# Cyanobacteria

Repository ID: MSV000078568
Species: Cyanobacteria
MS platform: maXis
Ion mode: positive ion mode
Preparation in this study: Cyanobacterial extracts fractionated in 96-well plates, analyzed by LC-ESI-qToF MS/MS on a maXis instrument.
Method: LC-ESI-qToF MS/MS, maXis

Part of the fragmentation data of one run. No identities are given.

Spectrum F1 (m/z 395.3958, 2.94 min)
119.085 | 97 / 143.089 | 85 / 175.973 | 61 / 344.200 | 70 / 358.218 | 321 / 359.220 | 163 / 360.214 | 68 / 376.231 | 999 / 377.234 | 258 / 393.213 | 89

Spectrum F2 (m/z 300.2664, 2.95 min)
103.039 | 675 / 111.120 | 637 / 140.143 | 875 / 162.969 | 999 / 171.127 | 687 / 180.986 | 649 / 239.121 | 649 / 245.076 | 699 / 248.082 | 662 / 263.734 | 812

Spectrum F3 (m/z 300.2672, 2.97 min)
122.060 | 510 / 140.139 | 934 / 171.125 | 673 / 199.100 | 576 / 212.101 | 565 / 245.073 | 543 / 261.183 | 999 / 270.981 | 630 / 276.202 | 890 / 298.123 | 662

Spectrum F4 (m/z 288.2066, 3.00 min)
123.116 | 77 / 196.167 | 233 / 208.171 | 199 / 214.181 | 218 / 226.178 | 246 / 242.213 | 231 / 254.210 | 147 / 270.207 | 110 / 272.223 | 999 / 273.225 | 185

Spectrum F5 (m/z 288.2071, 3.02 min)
196.172 | 318 / 208.173 | 246 / 214.179 | 160 / 226.182 | 449 / 241.137 | 116 / 242.211 | 412 / 254.212 | 155 / 263.978 | 130 / 272.222 | 999 / 273.228 | 155

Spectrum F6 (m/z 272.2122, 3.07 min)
119.082 | 201 / 168.048 | 215 / 208.173 | 428 / 212.070 | 148 / 213.065 | 162 / 226.182 | 999 / 254.211 | 520 / 255.217 | 264 / 257.129 | 177 / 270.277 | 148

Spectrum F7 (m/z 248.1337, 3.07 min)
99.982 | 293 / 157.032 | 288 / 162.062 | 282 / 177.062 | 299 / 185.035 | 288 / 211.134 | 271 / 220.113 | 793 / 221.117 | 999 / 229.168 | 309 / 246.130 | 337

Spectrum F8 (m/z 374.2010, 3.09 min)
106.074 | 731 / 135.025 | 601 / 157.104 | 657 / 166.070 | 916 / 180.046 | 731 / 274.131 | 999 / 282.127 | 583 / 342.195 | 971 / 343.187 | 860 / 358.226 | 814

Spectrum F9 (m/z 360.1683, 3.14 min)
91.086 | 200 / 263.198 | 999 / 264.201 | 262 / 279.193 | 200 / 331.207 | 182 / 343.157 | 360 / 344.021 | 203 / 344.151 | 247 / 350.690 | 207 / 355.050 | 221

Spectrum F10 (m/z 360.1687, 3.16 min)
111.084 | 111 / 146.105 | 120 / 148.113 | 126 / 160.036 | 111 / 230.128 | 122 / 263.198 | 999 / 314.132 | 150 / 315.151 | 137 / 343.157 | 165 / 358.206 | 135

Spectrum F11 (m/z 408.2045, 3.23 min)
152.053 | 299 / 166.070 | 430 / 188.107 | 273 / 224.109 | 489 / 278.120 | 732 / 356.163 | 290 / 388.190 | 999 / 390.210 | 676 / 392.225 | 394 / 406.206 | 717

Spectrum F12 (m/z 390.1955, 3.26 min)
177.091 | 235 / 248.104 | 220 / 283.926 | 216 / 304.009 | 220 / 345.923 | 224 / 359.190 | 297 / 369.133 | 220 / 372.193 | 999 / 373.201 | 228 / 374.213 | 251

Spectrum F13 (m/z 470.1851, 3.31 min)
133.066 | 535 / 166.069 | 898 / 194.093 | 706 / 234.852 | 535 / 250.125 | 999 / 341.182 | 555 / 390.236 | 545 / 393.212 | 575 / 440.187 | 656 / 468.230 | 616

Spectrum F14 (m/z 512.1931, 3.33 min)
136.970 | 684 / 231.100 | 698 / 243.171 | 794 / 312.162 | 875 / 328.225 | 752 / 360.251 | 889 / 400.242 | 999 / 434.225 | 684 / 494.285 | 698 / 510.180 | 821

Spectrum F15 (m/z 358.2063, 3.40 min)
128.068 | 658 / 130.076 | 974 / 165.054 | 683 / 179.964 | 708 / 189.156 | 696 / 279.193 | 999 / 280.159 | 784 / 288.933 | 797 / 312.185 | 759 / 328.265 | 721

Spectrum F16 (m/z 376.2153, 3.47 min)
175.075 | 67 / 179.105 | 50 / 219.115 | 62 / 274.162 | 100 / 275.121 | 60 / 326.189 | 48 / 358.220 | 999 / 359.223 | 262 / 360.227 | 49 / 374.215 | 53

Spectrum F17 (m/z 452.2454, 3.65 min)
157.097 | 753 / 167.092 | 890 / 181.080 | 917 / 229.159 | 684 / 287.172 | 698 / 333.231 | 808 / 340.119 | 917 / 427.204 | 876 / 435.206 | 726 / 449.243 | 999

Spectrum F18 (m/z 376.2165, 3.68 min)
125.043 | 500 / 153.096 | 527 / 163.071 | 554 / 195.116 | 554 / 299.201 | 500 / 326.215 | 599 / 330.183 | 554 / 345.190 | 854 / 359.052 | 627 / 374.216 | 999

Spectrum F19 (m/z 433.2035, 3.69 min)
196.165 | 309 / 275.125 | 216 / 293.170 | 237 / 324.185 | 322 / 351.276 | 250 / 366.234 | 245 / 385.199 | 233 / 413.269 | 296 / 430.195 | 999 / 431.201 | 737

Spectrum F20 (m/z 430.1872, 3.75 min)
133.108 | 335 / 236.161 | 369 / 242.211 | 413 / 283.042 | 325 / 302.144 | 330 / 346.202 | 423 / 368.249 | 285 / 394.265 | 310 / 412.265 | 999 / 428.241 | 271

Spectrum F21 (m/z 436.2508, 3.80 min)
149.020 | 261 / 166.031 | 350 / 170.069 | 266 / 198.056 | 320 / 218.082 | 291 / 245.079 | 305 / 345.132 | 276 / 408.203 | 276 / 433.257 | 320 / 434.240 | 999

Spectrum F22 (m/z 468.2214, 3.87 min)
130.067 | 376 / 226.084 | 415 / 235.170 | 999 / 263.196 | 895 / 343.148 | 360 / 360.179 | 863 / 388.239 | 384 / 402.278 | 408 / 422.194 | 496 / 465.142 | 368

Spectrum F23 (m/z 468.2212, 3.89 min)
221.161 | 377 / 235.166 | 503 / 260.116 | 362 / 263.195 | 999 / 315.131 | 851 / 343.253 | 459 / 365.285 | 370 / 422.195 | 910 / 423.201 | 422 / 466.266 | 525

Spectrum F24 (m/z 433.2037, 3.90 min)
106.035 | 314 / 141.086 | 328 / 191.138 | 328 / 284.201 | 349 / 319.172 | 314 / 344.101 | 356 / 345.165 | 573 / 402.218 | 321 / 430.202 | 999 / 431.208 | 475

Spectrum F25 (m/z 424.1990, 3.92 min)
142.939 | 438 / 152.052 | 485 / 153.059 | 506 / 208.080 | 718 / 220.079 | 463 / 232.078 | 561 / 294.116 | 999 / 390.207 | 655 / 406.203 | 812 / 422.250 | 676

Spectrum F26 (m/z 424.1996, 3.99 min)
152.053 | 999 / 153.060 | 458 / 161.098 | 949 / 208.081 | 852 / 209.090 | 449 / 220.088 | 513 / 232.077 | 472 / 238.091 | 701 / 404.183 | 586 / 406.205 | 949

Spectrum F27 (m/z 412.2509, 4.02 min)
208.173 | 108 / 278.171 | 105 / 332.220 | 99 / 333.142 | 96 / 350.230 | 165 / 353.243 | 107 / 378.269 | 146 / 396.200 | 128 / 396.277 | 999 / 397.279 | 192

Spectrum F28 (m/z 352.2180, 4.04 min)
91.052 | 475 / 113.039 | 262 / 163.075 | 272 / 181.105 | 695 / 199.115 | 999 / 209.982 | 337 / 247.134 | 267 / 251.164 | 272 / 307.187 | 331 / 349.171 | 347

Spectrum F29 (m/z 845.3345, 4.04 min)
321.092 | 312 / 337.070 | 307 / 355.076 | 536 / 373.091 | 605 / 436.136 | 481 / 438.137 | 239 / 454.147 | 999 / 455.147 | 295 / 456.142 | 646 / 457.147 | 240

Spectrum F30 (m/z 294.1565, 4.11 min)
101.085 | 921 / 110.103 | 718 / 153.034 | 749 / 158.960 | 780 / 189.047 | 921 / 220.106 | 999 / 221.152 | 811 / 268.086 | 811 / 275.102 | 780 / 281.066 | 796
